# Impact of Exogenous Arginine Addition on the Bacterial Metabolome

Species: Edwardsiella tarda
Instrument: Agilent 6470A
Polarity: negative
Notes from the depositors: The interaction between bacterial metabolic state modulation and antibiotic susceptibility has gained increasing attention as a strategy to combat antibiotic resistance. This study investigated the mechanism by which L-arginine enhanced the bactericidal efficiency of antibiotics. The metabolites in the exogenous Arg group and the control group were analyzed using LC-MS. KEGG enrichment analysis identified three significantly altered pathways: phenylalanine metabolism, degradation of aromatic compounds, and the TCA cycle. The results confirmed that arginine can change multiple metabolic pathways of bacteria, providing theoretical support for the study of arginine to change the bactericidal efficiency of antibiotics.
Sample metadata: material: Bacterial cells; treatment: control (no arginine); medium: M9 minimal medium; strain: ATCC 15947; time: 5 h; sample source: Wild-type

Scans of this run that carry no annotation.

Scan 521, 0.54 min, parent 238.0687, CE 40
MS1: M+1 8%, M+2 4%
68.4564;0.11,
78.0542;0.13,
113.0231;1.00,
122.1759;0.13,
156.3336;0.13,
185.4198;0.16,
196.6964;0.11,
220.4434;0.74,
223.0291;0.30

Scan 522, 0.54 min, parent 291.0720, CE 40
57.9434;0.27,
166.1554;0.32,
220.2318;0.72,
220.2581;1.00,
224.1173;0.29

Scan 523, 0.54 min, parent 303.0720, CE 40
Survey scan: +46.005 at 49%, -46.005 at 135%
72.9352;0.63,
146.8374;0.69,
220.2592;0.82,
224.8178;1.00,
264.7286;0.70

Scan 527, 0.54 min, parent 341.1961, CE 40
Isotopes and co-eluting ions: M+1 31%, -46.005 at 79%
64.0839;0.42,
75.0206;0.37,
126.8670;0.41,
203.7827;0.40,
233.9348;0.34,
267.1231;1.00,
341.1988;0.88

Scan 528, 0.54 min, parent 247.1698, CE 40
62.6387;0.15,
71.1833;0.14,
72.1269;0.16,
72.9920;0.20,
87.1905;0.18,
220.2126;1.00,
247.1702;0.80

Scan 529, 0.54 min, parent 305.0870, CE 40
99.0078;0.56,
224.8032;0.49,
224.8244;1.00,
303.3184;0.59

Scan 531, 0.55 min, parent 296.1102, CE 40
60.0329;1.00,
105.9432;0.87,
129.1217;0.88,
267.0648;0.92

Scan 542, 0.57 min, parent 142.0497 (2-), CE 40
50.3401;0.32,
100.0390;1.00,
126.3819;0.32,
128.0102;0.32,
142.0492;0.47,
209.5630;0.26,
222.4724;0.32,
222.6232;0.27,
224.7912;0.36,
224.8137;0.42

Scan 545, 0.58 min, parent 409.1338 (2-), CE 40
87.9239;0.07,
103.9189;0.08,
130.8876;0.48,
174.8777;1.00,
175.8489;0.07,
176.8568;0.10,
218.8679;0.64,
236.8238;0.07,
236.8787;0.11,
252.8189;0.16,
262.8579;0.25,
263.7750;0.09,
264.8188;0.37,
280.8684;0.16,
282.7936;0.06,
284.8083;0.07,
308.8087;0.54,
320.8082;0.16,
326.8205;0.08,
352.7983;0.90,
364.7980;0.42,
370.8085;0.17

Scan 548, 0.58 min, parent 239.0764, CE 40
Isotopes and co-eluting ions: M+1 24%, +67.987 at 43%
59.0123;0.08,
59.0178;0.08,
103.9188;0.13,
148.9186;0.60,
150.9142;0.14,
166.9093;0.20,
166.9301;0.11,
181.8965;0.61,
183.9123;1.00,
192.9096;0.28,
210.9206;0.26,
212.0161;0.09,
224.8586;0.10

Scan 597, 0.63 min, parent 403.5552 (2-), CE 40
78.9578;1.00,
87.9244;0.04,
96.9683;0.08,
100.9522;0.06,
101.9505;0.06,
102.9473;0.16,
103.9191;0.05,
134.0461;0.40,
146.9380;0.15,
152.9953;0.05,
158.9250;0.07,
189.9309;0.04,
190.9278;0.13,
220.6326;0.16,
267.2034;0.05,
267.2318;0.22,
272.9554;0.05,
336.0296;0.07,
339.0790;0.06,
382.5498;0.09,
403.5567;0.12

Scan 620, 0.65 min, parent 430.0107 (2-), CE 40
78.9578;1.00,
99.9252;0.07,
220.0849;0.08,
220.1110;0.19,
656.3974;0.04

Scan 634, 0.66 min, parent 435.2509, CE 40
56.9421;0.05,
78.9577;0.09,
99.9246;0.57,
110.9841;0.10,
115.9201;0.07,
116.9277;0.09,
167.0107;0.10,
172.8624;0.07,
176.1656;0.05,
199.8503;0.07,
219.8474;0.37,
267.2326;1.00,
274.8589;0.15,
311.9747;0.10,
378.8159;0.08,
379.8238;0.09,
435.2530;0.24

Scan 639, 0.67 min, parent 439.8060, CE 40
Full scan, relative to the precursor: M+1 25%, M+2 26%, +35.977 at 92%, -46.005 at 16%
57.7468;0.23,
78.9576;0.20,
82.6405;0.24,
85.1855;0.22,
87.1838;0.21,
88.3224;0.20,
99.9246;0.37,
101.4616;0.18,
117.0276;0.21,
125.3657;0.24,
219.5941;1.00,
219.6203;0.39

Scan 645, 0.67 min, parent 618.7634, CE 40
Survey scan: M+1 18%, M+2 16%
102.9473;1.00,
146.9377;0.93,
168.9922;0.18,
190.9278;0.92,
199.9953;0.15,
218.9937;0.79,
219.0207;0.63,
336.8594;0.24,
344.3392;0.19,
399.9857;0.19,
503.2622;0.23

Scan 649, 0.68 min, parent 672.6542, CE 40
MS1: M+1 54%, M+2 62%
123.1325;0.77,
129.8258;0.79,
192.1402;0.91,
246.3017;0.88,
387.3063;1.00

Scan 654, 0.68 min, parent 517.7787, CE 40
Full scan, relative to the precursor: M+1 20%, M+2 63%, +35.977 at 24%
99.9248;0.22,
218.2455;0.65,
218.2727;1.00,
253.8671;0.17,
405.8026;0.22

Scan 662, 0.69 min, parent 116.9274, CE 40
73.0282;0.02,
99.9245;0.17,
100.9248;0.01,
116.9276;1.00

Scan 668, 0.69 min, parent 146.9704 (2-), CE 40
58.9577;0.17,
87.9240;0.57,
102.9475;1.00,
103.9189;0.04,
105.9346;0.05,
218.5159;0.06,
218.5435;0.06

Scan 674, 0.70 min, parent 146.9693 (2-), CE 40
58.9577;0.20,
87.9240;0.58,
102.9475;1.00,
103.9188;0.06,
105.9346;0.04,
123.9454;0.04,
220.4810;0.04

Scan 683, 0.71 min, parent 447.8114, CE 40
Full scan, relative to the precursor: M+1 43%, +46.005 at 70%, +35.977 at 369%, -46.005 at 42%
99.9244;1.00,
199.8504;0.41,
245.2049;0.26,
401.8087;0.44

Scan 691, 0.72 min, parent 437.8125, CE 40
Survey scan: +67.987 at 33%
78.9576;0.21,
87.9246;0.18,
99.9244;0.38,
101.0572;0.17,
175.8501;0.13,
199.1052;0.13,
217.8583;0.12,
224.8332;0.23,
236.2981;0.16,
251.2003;0.15,
269.2127;1.00,
297.8397;0.15,
377.6836;0.14

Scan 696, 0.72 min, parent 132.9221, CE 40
115.9195;1.00

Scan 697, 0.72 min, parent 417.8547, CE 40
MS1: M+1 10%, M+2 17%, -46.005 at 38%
50.9040;0.12,
87.9241;0.25,
99.9246;0.22,
103.9191;0.13,
115.1480;0.12,
146.9380;0.11,
219.1491;1.00,
264.1193;0.12,
281.2117;0.24,
321.8712;0.53,
348.1171;0.12,
349.8657;0.12

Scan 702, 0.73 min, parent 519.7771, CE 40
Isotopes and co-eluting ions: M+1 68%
55.9839;0.25,
78.9579;0.37,
218.1157;1.00,
218.1596;0.34,
224.8415;0.34,
360.7148;0.24

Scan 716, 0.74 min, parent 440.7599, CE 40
66.8390;0.33,
90.6149;0.37,
95.4425;0.34,
105.8704;0.37,
198.3334;0.36,
215.9944;0.36,
223.2564;1.00

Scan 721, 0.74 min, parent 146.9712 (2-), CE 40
58.9577;0.18,
87.9240;0.54,
102.9475;1.00,
103.9189;0.06,
105.9347;0.05,
219.0692;0.10

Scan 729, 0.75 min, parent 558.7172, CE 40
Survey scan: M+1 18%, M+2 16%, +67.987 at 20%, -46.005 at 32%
71.0873;0.10,
102.9481;0.13,
157.9919;0.11,
174.8770;0.13,
219.0696;1.00,
260.9315;0.10,
344.7399;0.13,
378.7505;0.11

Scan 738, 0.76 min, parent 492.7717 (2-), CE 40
68.9939;0.12,
73.0483;0.15,
100.9403;0.12,
111.1423;0.12,
111.9490;0.12,
130.8870;0.12,
177.9904;0.14,
190.8718;0.15,
198.8859;0.12,
219.2759;1.00,
267.2333;0.76,
336.8048;0.23,
352.8034;0.15,
424.7853;0.39,
737.3794;0.13,
793.6311;0.14

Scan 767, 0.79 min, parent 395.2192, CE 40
87.9241;0.25,
92.9187;0.49,
99.9243;0.36,
102.9476;0.47,
130.9431;0.22,
136.9086;0.41,
146.9377;0.46,
180.8984;0.28,
190.2104;0.17,
190.9272;0.54,
227.2006;1.00,
283.8011;0.27,
359.8900;0.18,
395.2229;0.35

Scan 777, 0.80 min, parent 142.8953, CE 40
75.0075;1.00,
98.9055;0.71,
111.0072;0.43,
127.9438;0.35,
142.8971;0.53

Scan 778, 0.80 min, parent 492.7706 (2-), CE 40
218.5995;0.87,
218.6269;0.87,
233.8158;0.19,
267.2323;1.00,
273.8892;0.18,
295.2647;0.41,
308.8083;0.38,
336.8004;0.34,
385.4948;0.22,
424.7816;0.29,
442.8861;0.19,
969.7659;0.21

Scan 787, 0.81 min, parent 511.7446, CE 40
59.0558;0.15,
78.9580;0.21,
99.9238;0.19,
110.9386;0.20,
220.1248;1.00,
297.8269;0.36,
369.1615;0.18,
372.2442;0.18,
507.0098;0.19

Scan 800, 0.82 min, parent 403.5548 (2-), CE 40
72.7057;0.09,
78.9579;0.73,
99.9243;0.37,
102.9473;0.14,
134.0461;0.21,
145.9407;0.11,
146.9373;0.16,
190.9281;0.17,
199.8496;0.19,
217.7530;1.00,
217.7789;0.16,
257.8544;0.11,
267.2327;0.90,
293.7700;0.09,
303.4669;0.10,
306.1682;0.10,
344.6633;0.09,
403.5607;0.10,
462.8481;0.08,
553.0350;0.10,
554.8531;0.11,
578.3830;0.09

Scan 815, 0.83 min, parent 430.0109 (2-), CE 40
66.4028;0.04,
78.9578;1.00,
99.9245;0.09,
115.0712;0.04,
159.9525;0.05,
172.8616;0.04,
178.1236;0.05,
221.9747;0.14,
230.8554;0.05,
302.7831;0.04,
333.7390;0.05,
781.0519;0.05

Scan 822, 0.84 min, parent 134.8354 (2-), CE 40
134.8382;0.01,
134.8644;1.00,
134.8965;0.01,
135.0287;0.01

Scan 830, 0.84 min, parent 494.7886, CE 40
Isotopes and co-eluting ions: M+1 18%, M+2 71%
63.1009;0.13,
99.9245;0.46,
102.9479;0.15,
118.9422;0.18,
146.2183;0.16,
187.5734;0.14,
218.3052;0.43,
218.3313;1.00,
232.6146;0.15,
303.4592;0.22

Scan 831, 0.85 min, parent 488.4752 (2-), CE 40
73.4696;0.20,
78.9574;0.24,
89.0415;0.20,
92.9185;0.23,
94.7460;0.22,
99.9245;0.33,
102.9474;0.38,
134.0460;0.43,
146.9372;0.61,
183.2898;0.21,
203.0226;0.20,
220.0431;1.00,
420.7848;0.21,
435.4612;0.27

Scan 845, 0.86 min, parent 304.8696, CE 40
74.9527;0.42,
87.9242;0.48,
99.9247;0.24,
101.9238;0.37,
102.9476;0.33,
103.9189;0.71,
118.9427;0.86,
130.9424;0.26,
130.9824;0.91,
146.9373;0.22,
146.9601;0.34,
158.9773;1.00,
162.9321;0.71,
174.9555;0.40,
187.8687;0.23,
191.8631;0.31,
215.8645;0.30,
224.8444;0.22,
246.8117;0.44,
247.8088;0.30,
248.9190;0.24,
260.8779;0.31

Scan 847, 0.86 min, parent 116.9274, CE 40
99.9246;0.18,
100.9246;0.01,
116.9276;1.00

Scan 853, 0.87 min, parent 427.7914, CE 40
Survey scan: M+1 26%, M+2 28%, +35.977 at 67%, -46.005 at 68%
88.9073;0.16,
107.0818;0.17,
126.0431;0.16,
219.2769;1.00,
306.2445;0.18

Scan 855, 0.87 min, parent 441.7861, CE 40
99.9245;0.16,
104.5619;0.18,
146.2795;0.15,
150.8245;0.15,
218.5797;0.53,
218.6067;1.00,
283.8016;0.27,
303.4406;0.17

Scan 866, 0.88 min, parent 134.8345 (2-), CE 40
134.8344;0.98,
218.5280;1.00

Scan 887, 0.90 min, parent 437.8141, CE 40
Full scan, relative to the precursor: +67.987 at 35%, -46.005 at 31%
55.0215;0.21,
58.9201;0.21,
76.8893;0.23,
78.9576;0.26,
87.9239;0.34,
99.9247;0.48,
103.9189;0.35,
107.1414;0.25,
118.0788;0.20,
135.0642;0.23,
269.2123;1.00,
307.8549;0.29

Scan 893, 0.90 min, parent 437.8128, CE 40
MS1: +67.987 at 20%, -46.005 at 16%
51.0220;0.16,
99.9246;0.30,
103.9191;0.32,
157.8623;0.15,
219.1258;1.00,
219.1514;0.27,
269.2127;0.81,
279.8034;0.15

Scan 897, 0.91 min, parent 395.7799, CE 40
94.0161;0.15,
99.9244;0.26,
116.8351;0.14,
165.1362;0.16,
227.2020;1.00,
283.8018;0.31

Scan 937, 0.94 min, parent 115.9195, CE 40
99.9246;1.00,
115.9195;0.47

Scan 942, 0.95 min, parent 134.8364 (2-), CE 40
134.8343;1.00,
219.6558;0.53

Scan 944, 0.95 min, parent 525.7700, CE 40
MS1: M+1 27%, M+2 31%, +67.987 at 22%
69.0801;0.43,
92.0408;0.47,
218.0629;0.67,
218.1088;1.00,
224.8276;0.72,
224.8499;0.82,
355.1569;0.52

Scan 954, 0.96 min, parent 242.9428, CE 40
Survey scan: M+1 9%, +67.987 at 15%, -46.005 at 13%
60.0684;0.12,
118.9558;0.11,
118.9655;0.19,
122.8932;0.18,
130.9423;0.23,
146.9600;0.76,
150.9731;0.11,
168.2192;0.10,
174.9552;1.00

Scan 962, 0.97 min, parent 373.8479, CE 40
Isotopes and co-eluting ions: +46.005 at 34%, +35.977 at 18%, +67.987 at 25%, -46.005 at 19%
99.9248;1.00,
199.1870;0.55,
199.8515;0.67,
266.9623;0.56,
305.8607;0.81,
323.9840;0.64

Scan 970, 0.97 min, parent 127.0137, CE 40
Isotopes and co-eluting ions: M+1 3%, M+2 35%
71.0125;0.07,
86.0237;0.16,
99.0075;0.11,
100.0391;0.15,
127.0134;1.00

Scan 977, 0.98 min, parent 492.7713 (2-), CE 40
110.8381;0.25,
124.7511;0.24,
132.2050;0.22,
133.3878;0.24,
151.4902;0.24,
152.9944;0.25,
158.9190;0.23,
163.4493;0.26,
190.8721;0.49,
218.2357;0.30,
218.2926;0.90,
224.8425;0.39,
267.2320;1.00,
278.8508;0.33,
308.8068;0.30,
336.8030;0.59,
424.7846;0.54,
443.0422;0.28,
531.8833;0.25,
610.7905;0.29,
860.2263;0.33

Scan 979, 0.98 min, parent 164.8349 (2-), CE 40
72.9919;0.07,
75.0076;0.17,
76.9482;0.16,
78.9577;0.09,
87.3799;0.06,
96.9589;0.32,
96.9683;0.14,
108.9365;0.13,
116.4643;0.07,
120.9380;0.10,
120.9876;0.16,
121.0282;0.09,
122.8932;0.27,
128.8154;0.07,
136.9311;1.00,
164.8353;0.99,
183.9118;0.13,
190.7965;0.07,
219.7516;0.38,
255.9057;0.09

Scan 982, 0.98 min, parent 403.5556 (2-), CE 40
66.4795;0.12,
67.3269;0.12,
71.3312;0.12,
72.7659;0.13,
78.9578;0.43,
99.9245;0.39,
134.0453;0.17,
144.8466;0.13,
146.9369;0.14,
193.5569;0.11,
199.8509;0.24,
215.8449;0.19,
221.3069;0.37,
221.3320;0.23,
267.2328;1.00,
334.3297;0.13,
341.4025;0.13,
446.6233;0.14,
537.2944;0.13

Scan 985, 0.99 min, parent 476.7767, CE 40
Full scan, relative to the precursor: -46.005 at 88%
95.0717;0.22,
99.9245;0.28,
168.8126;0.22,
212.0461;0.21,
219.0127;0.82,
219.0406;1.00,
364.7976;0.35,
424.1960;0.21

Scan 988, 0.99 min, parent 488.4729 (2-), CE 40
78.9580;0.41,
81.1762;0.27,
87.1165;0.28,
91.8329;0.30,
99.9242;0.43,
102.9476;0.49,
134.0460;0.44,
146.9378;0.54,
169.7905;0.31,
190.9282;0.41,
218.2727;0.30,
218.3226;1.00,
224.8379;0.56,
224.8600;0.44,
364.7870;0.33,
395.7706;0.33,
550.4128;0.34,
573.0048;0.40,
599.8883;0.40,
674.4754;0.30,
763.0717;0.45,
896.9149;0.34

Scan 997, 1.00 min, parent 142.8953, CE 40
59.6217;0.37,
75.0078;1.00,
98.9064;0.51

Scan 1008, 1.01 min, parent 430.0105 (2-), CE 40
66.0690;0.05,
78.5801;0.05,
78.9578;1.00,
99.0866;0.06,
99.9238;0.07,
108.9449;0.05,
114.1644;0.06,
165.1347;0.05,
220.9243;0.12,
220.9495;0.12,
303.4418;0.07,
373.7290;0.06,
528.1786;0.06

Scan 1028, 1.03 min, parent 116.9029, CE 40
99.9246;1.00,
100.9247;0.08,
116.9019;0.07
